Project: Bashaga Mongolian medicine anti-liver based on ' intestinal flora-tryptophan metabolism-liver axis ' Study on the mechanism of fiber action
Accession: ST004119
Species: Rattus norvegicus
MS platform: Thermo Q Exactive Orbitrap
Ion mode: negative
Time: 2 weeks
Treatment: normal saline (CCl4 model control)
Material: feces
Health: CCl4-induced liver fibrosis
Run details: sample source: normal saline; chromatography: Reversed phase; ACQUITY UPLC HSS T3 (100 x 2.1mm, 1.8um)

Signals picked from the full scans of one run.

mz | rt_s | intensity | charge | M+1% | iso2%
439.270 | 214 | 2.0e5 | - | - | -
615.208 | 214 | 1.8e5 | - | - | -
417.213 | 214 | 1.6e5 | - | - | -
541.338 | 214 | 1.4e5 | - | - | -
401.164 | 214 | 1.3e5 | - | - | -
523.291 | 214 | 1.2e5 | - | - | -
281.139 | 217 | 4.5e5 | - | - | -
361.093 | 217 | 4.4e5 | - | - | -
415.179 | 217 | 4.4e5 | - | - | -
315.181 | 217 | 4.4e5 | - | - | -
383.208 | 217 | 4.0e5 | - | - | -
279.091 | 217 | 3.8e5 | - | - | -
231.123 | 217 | 3.5e5 | - | - | -
285.134 | 217 | 3.5e5 | - | - | -
449.185 | 217 | 3.4e5 | - | - | -
135.044 | 217 | 3.3e5 | - | - | -
297.171 | 217 | 3.2e5 | - | - | -
167.034 | 217 | 3.0e5 | - | - | -
574.305 | 217 | 3.0e5 | - | - | -
437.254 | 217 | 2.9e5 | - | - | -
351.112 | 217 | 2.9e5 | - | - | -
433.190 | 217 | 2.7e5 | - | - | -
425.185 | 217 | 2.5e5 | - | - | -
497.312 | 217 | 2.5e5 | - | - | -
470.229 | 217 | 2.4e5 | - | - | -
454.267 | 217 | 2.4e5 | - | - | -
551.323 | 217 | 2.4e5 | - | - | -
311.150 | 217 | 2.4e5 | - | - | -
261.113 | 217 | 2.1e5 | - | - | -
241.072 | 217 | 2.1e5 | - | - | -
333.138 | 217 | 2.0e5 | - | - | -
437.221 | 217 | 1.9e5 | - | - | -
386.096 | 217 | 1.7e5 | - | - | -
419.265 | 217 | 1.7e5 | - | - | -
501.217 | 217 | 1.6e5 | - | - | -
535.312 | 217 | 1.6e5 | - | - | -
327.181 | 217 | 1.5e5 | - | - | -
489.180 | 217 | 1.4e5 | - | - | -
452.250 | 217 | 1.4e5 | - | - | -
325.132 | 217 | 1.4e5 | - | - | -
